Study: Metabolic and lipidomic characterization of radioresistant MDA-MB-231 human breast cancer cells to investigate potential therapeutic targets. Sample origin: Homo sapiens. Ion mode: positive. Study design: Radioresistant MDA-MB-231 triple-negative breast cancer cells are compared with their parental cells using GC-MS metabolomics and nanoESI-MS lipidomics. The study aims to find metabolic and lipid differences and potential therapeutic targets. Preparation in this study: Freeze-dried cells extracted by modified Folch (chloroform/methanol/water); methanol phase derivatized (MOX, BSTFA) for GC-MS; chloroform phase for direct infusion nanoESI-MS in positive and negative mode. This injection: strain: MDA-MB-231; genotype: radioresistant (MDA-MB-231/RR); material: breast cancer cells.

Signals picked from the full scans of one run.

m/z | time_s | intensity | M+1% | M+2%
670.7 | 76 | 1.8e4 | - | -
733.6 | 76 | 3.4e4 | - | -
609.3 | 76 | 2.9e4 | - | -
640.7 | 76 | 2.2e4 | 65 | -
1039.0 | 76 | 2.2e4 | - | -
794.5 | 76 | 2.0e4 | - | -
631.4 | 76 | 1.9e4 | - | -
785.7 | 76 | 3.0e4 | - | -
1036.3 | 76 | 2.7e4 | - | -
585.2 | 76 | 2.7e4 | 48 | -
705.4 | 76 | 2.0e4 | - | -
628.9 | 76 | 1.8e4 | - | -
734.5 | 77 | 3.6e4 | - | -
607.3 | 77 | 2.5e4 | - | -
812.6 | 77 | 2.3e4 | - | -
577.3 | 77 | 2.1e4 | - | -
819.3 | 77 | 3.5e4 | - | -
508.8 | 77 | 2.9e4 | - | -
592.3 | 77 | 2.8e4 | - | -
613.0 | 77 | 2.7e4 | - | -
776.3 | 77 | 2.2e4 | - | -
813.6 | 77 | 1.9e4 | - | -
772.7 | 77 | 1.8e4 | - | -
746.4 | 77 | 3.5e4 | - | -
985.3 | 77 | 2.5e4 | - | -
958.2 | 77 | 2.0e4 | - | -
784.3 | 77 | 2.8e4 | - | -
821.1 | 77 | 2.4e4 | - | -
797.5 | 77 | 2.0e4 | - | -
735.7 | 77 | 1.8e4 | - | -
614.3 | 77 | 1.8e4 | - | -
834.7 | 77 | 2.3e4 | - | -
896.0 | 77 | 2.3e4 | - | -
810.7 | 77 | 2.3e4 | - | -
936.2 | 77 | 2.1e4 | - | -
686.2 | 77 | 2.0e4 | - | -
831.2 | 77 | 2.0e4 | - | -
809.7 | 77 | 2.4e4 | - | -
680.1 | 77 | 2.3e4 | - | -
758.1 | 77 | 2.3e4 | - | -
798.0 | 77 | 2.2e4 | - | -
685.3 | 77 | 2.2e4 | - | -
795.4 | 77 | 2.0e4 | - | -
791.5 | 77 | 1.8e4 | - | -
832.6 | 77 | 3.1e4 | - | -
522.4 | 77 | 2.4e4 | - | -
686.5 | 77 | 1.9e4 | - | -
814.7 | 77 | 3.0e4 | 74 | -
1036.8 | 77 | 2.5e4 | - | -
1015.0 | 77 | 1.8e4 | - | -
595.0 | 78 | 3.4e4 | 50 | -
720.1 | 78 | 3.2e4 | - | -
1041.9 | 78 | 3.0e4 | - | -
832.1 | 78 | 2.6e4 | - | -
703.5 | 78 | 2.5e4 | - | -
774.7 | 78 | 2.4e4 | - | -
748.4 | 78 | 2.3e4 | - | -
533.3 | 78 | 2.1e4 | - | -
626.1 | 78 | 2.0e4 | - | -
782.8 | 78 | 1.9e4 | - | -
616.0 | 78 | 1.8e4 | - | -
746.6 | 78 | 3.1e4 | - | -
814.4 | 78 | 2.4e4 | - | -
706.5 | 78 | 2.4e4 | - | -
986.5 | 78 | 2.0e4 | - | -
784.7 | 78 | 3.2e4 | - | -
817.7 | 78 | 3.2e4 | - | -
789.7 | 78 | 3.0e4 | - | -
810.5 | 78 | 2.5e4 | - | -
578.2 | 78 | 2.4e4 | - | -
585.2 | 78 | 2.4e4 | - | -
1032.9 | 78 | 2.0e4 | - | -
842.1 | 78 | 1.9e4 | - | -
750.4 | 78 | 2.5e4 | - | -
504.6 | 78 | 2.3e4 | - | -
752.4 | 78 | 2.1e4 | - | -
639.3 | 78 | 2.0e4 | - | -
1008.2 | 78 | 1.9e4 | - | -
808.5 | 78 | 3.2e4 | - | -
616.4 | 78 | 1.9e4 | - | -
986.1 | 78 | 1.9e4 | - | -
675.9 | 78 | 1.8e4 | - | -
782.5 | 78 | 2.8e4 | - | -
613.2 | 78 | 2.5e4 | - | -
1042.4 | 78 | 2.2e4 | - | -
792.5 | 78 | 2.0e4 | - | -
812.5 | 78 | 2.0e4 | - | -
1035.2 | 78 | 1.9e4 | - | -
610.2 | 79 | 3.1e4 | - | -
627.4 | 79 | 1.9e4 | - | -
828.9 | 79 | 1.9e4 | - | -
1055.3 | 79 | 2.3e4 | - | -
626.4 | 79 | 2.2e4 | - | -
744.4 | 79 | 2.0e4 | - | -
707.4 | 79 | 2.0e4 | - | -
820.5 | 79 | 3.1e4 | - | -
806.3 | 79 | 2.4e4 | - | -
721.2 | 79 | 2.4e4 | - | -
1015.0 | 79 | 1.9e4 | - | -
1033.1 | 79 | 1.9e4 | - | -
611.8 | 79 | 2.7e4 | - | -
730.4 | 79 | 2.3e4 | - | -
822.1 | 79 | 2.3e4 | - | -
625.2 | 79 | 2.3e4 | - | -
579.6 | 79 | 2.2e4 | - | -
642.9 | 79 | 1.9e4 | - | -
816.8 | 79 | 3.1e4 | - | -
799.6 | 79 | 3.0e4 | - | -
718.7 | 79 | 2.1e4 | - | -
1156.0 | 79 | 2.0e4 | - | -
746.5 | 79 | 3.3e4 | - | -
734.5 | 79 | 3.1e4 | - | -
576.6 | 79 | 2.8e4 | - | -
625.2 | 79 | 2.4e4 | - | -
831.9 | 79 | 2.3e4 | - | -
821.0 | 79 | 2.3e4 | - | -
684.1 | 79 | 2.2e4 | - | -
719.6 | 79 | 2.2e4 | - | -
810.6 | 79 | 2.2e4 | - | -
1034.1 | 79 | 2.1e4 | - | -
609.9 | 79 | 3.0e4 | - | -
795.6 | 79 | 2.4e4 | - | -
616.9 | 79 | 2.1e4 | - | -
1008.6 | 79 | 2.1e4 | - | -
811.4 | 79 | 2.0e4 | - | -
1056.9 | 79 | 1.9e4 | - | -
1040.0 | 79 | 1.8e4 | - | -
592.9 | 80 | 3.4e4 | - | -
522.5 | 80 | 2.2e4 | 48 | -
823.9 | 80 | 1.9e4 | - | -
789.5 | 80 | 3.3e4 | - | -
1009.3 | 80 | 3.3e4 | - | -
1009.8 | 80 | 3.4e4 | - | -
808.6 | 80 | 2.8e4 | - | -
612.0 | 80 | 2.4e4 | - | -
773.7 | 80 | 2.3e4 | - | -
798.4 | 80 | 2.2e4 | - | -
686.0 | 80 | 1.9e4 | - | -
747.6 | 80 | 1.9e4 | - | -
610.9 | 80 | 3.3e4 | - | -
823.4 | 80 | 2.3e4 | - | -
688.0 | 80 | 2.0e4 | - | -
685.0 | 80 | 1.9e4 | - | -
643.5 | 80 | 1.8e4 | - | -
820.2 | 80 | 3.5e4 | - | -
578.6 | 80 | 3.5e4 | - | -
817.4 | 80 | 2.6e4 | - | -
641.1 | 80 | 2.2e4 | - | -
586.0 | 80 | 2.0e4 | - | -
623.3 | 80 | 1.8e4 | - | -
1168.4 | 80 | 1.8e4 | - | -
813.7 | 80 | 1.8e4 | - | -
1036.1 | 80 | 2.8e4 | - | -
832.0 | 80 | 2.1e4 | - | -
825.7 | 80 | 2.0e4 | - | -
756.6 | 80 | 1.8e4 | - | -
895.3 | 80 | 2.6e4 | - | -
895.9 | 80 | 2.5e4 | - | -
562.8 | 80 | 2.2e4 | - | -
599.1 | 80 | 1.9e4 | - | -
630.7 | 80 | 1.8e4 | - | -
596.3 | 81 | 2.0e4 | - | -
831.7 | 81 | 1.9e4 | - | -
704.5 | 81 | 1.9e4 | - | -
722.3 | 81 | 1.9e4 | - | -
719.6 | 81 | 1.9e4 | - | -
804.7 | 81 | 3.5e4 | - | -
576.6 | 81 | 2.7e4 | - | -
895.7 | 81 | 2.4e4 | - | -
822.5 | 81 | 2.4e4 | - | -
735.5 | 81 | 2.1e4 | - | -
824.6 | 81 | 2.1e4 | - | -
775.2 | 81 | 2.7e4 | - | -
721.4 | 81 | 2.6e4 | 48 | -
783.9 | 81 | 1.9e4 | - | -
799.0 | 81 | 2.9e4 | - | -
833.7 | 81 | 2.7e4 | - | -
796.4 | 81 | 2.4e4 | - | -
687.0 | 81 | 2.3e4 | - | -
641.3 | 81 | 2.2e4 | - | -
783.6 | 81 | 2.1e4 | - | -
576.1 | 81 | 1.9e4 | - | -
835.6 | 81 | 1.9e4 | - | -
706.5 | 81 | 2.9e4 | - | -
833.2 | 81 | 2.5e4 | - | -
677.1 | 81 | 2.3e4 | - | -
777.3 | 81 | 2.2e4 | - | -
577.5 | 81 | 2.2e4 | - | -
1043.8 | 81 | 2.0e4 | - | -
598.8 | 81 | 1.9e4 | - | -
785.4 | 81 | 3.1e4 | - | -
1170.6 | 81 | 2.0e4 | - | -
532.2 | 81 | 3.6e4 | - | -
508.6 | 81 | 2.8e4 | - | -
733.1 | 81 | 2.8e4 | - | -
815.2 | 81 | 2.7e4 | - | -
612.9 | 81 | 2.3e4 | - | -
628.0 | 81 | 2.1e4 | - | -
794.2 | 81 | 2.0e4 | - | -
768.5 | 82 | 2.9e4 | - | -
